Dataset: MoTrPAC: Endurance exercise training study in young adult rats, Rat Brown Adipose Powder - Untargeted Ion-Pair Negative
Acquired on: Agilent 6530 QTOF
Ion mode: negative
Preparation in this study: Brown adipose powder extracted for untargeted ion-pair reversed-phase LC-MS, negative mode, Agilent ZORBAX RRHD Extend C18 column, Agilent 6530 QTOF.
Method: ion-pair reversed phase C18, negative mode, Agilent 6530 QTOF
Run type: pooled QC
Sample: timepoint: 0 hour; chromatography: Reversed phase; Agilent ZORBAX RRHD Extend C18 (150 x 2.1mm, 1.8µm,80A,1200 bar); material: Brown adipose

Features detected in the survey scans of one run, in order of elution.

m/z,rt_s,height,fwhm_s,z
259.001,710,2.7e3,7,1
1166.696,711,3.2e3,20,-
244.986,714,5.7e3,10,-
357.312,714,4.4e3,7,-
180.990,715,2.4e3,12,-
305.023,717,2.5e3,19,-
1160.678,717,2.1e3,5,-
341.003,717,2.0e3,7,-
343.260,718,4.6e3,9,1
276.993,718,2.3e3,8,-
465.987,719,5.3e3,9,-
301.981,719,5.0e3,13,-
143.991,719,4.5e3,32,-
468.960,719,2.8e3,10,-
547.991,719,1.9e3,7,-
509.189,719,1.8e3,11,1
1154.661,719,1.8e3,20,-
383.984,720,6.3e3,11,-
392.973,720,2.1e3,6,-
501.958,720,1.9e3,8,-
462.946,720,1.8e3,8,-
310.904,721,7.4e3,17,-
377.967,721,6.1e3,7,-
459.971,721,3.7e3,8,-
380.942,721,3.7e3,7,-
729.775,721,3.3e3,14,-
538.999,721,2.9e3,8,-
541.975,721,2.4e3,7,-
304.954,721,2.0e3,8,-
425.973,721,1.9e3,9,-
621.001,721,1.8e3,7,-
474.970,721,1.8e3,6,-
456.996,722,5.3e3,8,-
644.797,722,4.0e3,15,-
386.958,722,3.4e3,8,-
243.899,722,3.3e3,18,-
240.925,722,1.8e3,12,-
474.843,723,3.5e3,9,-
808.030,723,2.8e3,13,-
392.967,723,2.3e3,4,-
480.860,724,4.7e3,38,-
559.819,724,4.1e3,12,-
389.865,724,3.1e3,11,-
899.731,724,2.4e3,17,-
234.976,725,4.0e3,16,-
644.091,725,2.5e3,22,-
432.272,726,7.3e3,8,1
565.838,726,6.0e3,33,-
814.753,726,3.2e3,17,-
237.951,728,2.6e3,14,-
650.815,729,5.6e3,34,-
735.792,729,5.5e3,32,-
984.708,729,2.8e3,18,-
820.769,730,4.2e3,51,-
1069.685,730,1.9e3,20,-
836.150,731,3.2e3,8,1
387.026,731,1.8e3,33,-
990.724,734,3.8e3,25,-
119.036,735,2.5e3,16,-
427.029,735,2.0e3,12,-
984.077,735,1.8e3,6,-
389.241,736,4.6e3,9,1
387.023,736,2.0e3,9,-
192.990,737,2.1e3,6,-
430.330,738,4.3e3,6,1
386.232,738,3.4e3,7,1
427.354,738,2.7e3,5,-
905.747,739,3.8e3,55,1
525.028,739,1.8e3,8,-
276.993,740,2.7e3,18,-
210.152,741,7.5e3,8,1
210.150,742,7.5e3,6,1
410.051,742,2.3e3,5,-
408.056,743,4.3e3,6,-
1075.702,743,3.4e3,22,-
343.260,743,2.8e3,8,-
311.123,743,2.5e3,7,-
1160.679,744,2.4e3,64,-
525.024,745,2.0e3,7,-
467.015,745,1.9e3,16,-
459.030,746,2.2e3,10,-
477.031,746,2.2e3,6,-
469.025,746,2.0e3,7,-
527.026,746,1.9e3,6,-
419.020,746,1.8e3,17,-
1009.101,747,3.8e3,7,-
531.017,747,2.5e3,13,-
391.004,747,2.0e3,14,-
748.151,747,2.0e3,6,-
427.022,747,1.9e3,13,-
754.170,747,1.8e3,6,-
918.108,747,1.8e3,7,-
924.125,748,4.1e3,7,1
1094.080,748,3.2e3,6,1
499.012,748,2.4e3,17,-
839.148,748,2.3e3,7,-
1179.057,748,2.1e3,8,1
1003.084,748,2.0e3,6,-
222.952,749,2.2e3,15,-
341.003,749,2.1e3,46,-
557.034,749,1.9e3,7,-
511.018,749,1.8e3,15,-
463.022,750,3.4e3,29,-
308.999,750,2.4e3,12,-
423.011,750,2.3e3,9,-
447.016,751,2.2e3,5,-
234.976,751,1.9e3,27,-
294.984,754,2.8e3,5,-
443.020,754,2.3e3,8,-
431.023,754,2.2e3,20,-
305.021,754,2.0e3,35,-
230.988,755,2.8e3,13,-
541.033,755,2.5e3,7,-
373.011,756,3.3e3,17,-
475.030,756,2.4e3,8,-
549.015,756,2.2e3,17,-
489.030,756,2.1e3,12,-
637.028,756,2.1e3,8,-
497.025,756,2.1e3,16,-
533.026,756,1.9e3,19,-
669.033,756,1.8e3,9,-
513.022,757,3.2e3,19,-
531.027,757,2.9e3,9,-
387.024,757,2.8e3,22,-
433.013,757,2.2e3,11,-
627.035,757,2.0e3,9,-
635.043,757,2.0e3,15,-
527.033,758,3.6e3,24,-
461.021,758,2.6e3,10,-
505.028,758,2.5e3,9,-
657.022,758,1.8e3,13,-
514.283,759,4.8e3,9,1
597.245,759,3.5e3,6,-
484.376,759,2.9e3,6,-
415.018,759,2.3e3,9,-
569.037,759,2.3e3,8,-
477.026,759,2.2e3,10,-
411.017,759,2.1e3,25,-
454.051,760,4.4e3,5,-
549.025,760,2.8e3,5,-
599.033,760,1.8e3,15,-
647.047,761,2.0e3,6,-
565.024,763,2.6e3,9,-
525.280,763,1.8e3,4,-
481.017,764,3.9e3,55,-
401.011,764,2.4e3,20,-
399.015,764,2.3e3,30,-
443.019,764,2.3e3,12,-
597.036,764,2.2e3,15,-
331.002,764,2.0e3,34,-
286.995,764,2.0e3,15,-
359.001,764,2.0e3,33,-
617.035,764,1.8e3,20,-
329.191,765,2.8e3,6,-
571.038,765,2.5e3,20,-
659.030,765,2.2e3,17,-
343.261,765,2.1e3,11,-
665.038,765,2.0e3,19,-
477.020,766,3.3e3,5,-
529.026,766,3.2e3,23,-
413.013,766,2.5e3,20,-
585.038,766,2.0e3,8,-
339.006,766,2.0e3,38,-
330.194,766,1.9e3,6,-
377.007,766,1.9e3,8,-
336.996,766,1.8e3,9,-
309.102,767,2.7e3,4,-
337.008,767,2.1e3,19,-
500.022,767,2.0e3,13,-
339.302,767,1.9e3,19,-
445.021,768,2.3e3,29,-
385.018,768,1.9e3,6,-
471.015,769,2.9e3,13,-
464.022,769,1.9e3,18,-
405.016,770,2.8e3,43,-
641.031,770,2.8e3,18,-
533.034,771,3.5e3,9,-
451.020,771,3.2e3,21,-
433.018,771,2.9e3,10,-
531.024,772,3.5e3,8,-
465.018,772,3.4e3,21,-
479.025,772,3.3e3,31,1
143.108,772,3.0e3,5,-
425.338,772,2.8e3,8,-
864.181,772,2.7e3,7,-
403.015,772,2.7e3,5,-
307.001,772,2.5e3,25,-
617.039,772,2.3e3,9,-
383.009,772,2.2e3,6,-
697.032,772,2.0e3,19,-
341.006,772,1.8e3,11,-
469.026,773,4.8e3,27,-
391.005,773,3.1e3,48,-
495.028,773,3.0e3,11,1
491.020,773,3.0e3,15,-
431.288,773,2.8e3,7,-
447.020,773,2.7e3,28,-
544.034,773,2.0e3,17,-
757.050,773,1.9e3,13,-
423.009,774,4.2e3,45,1
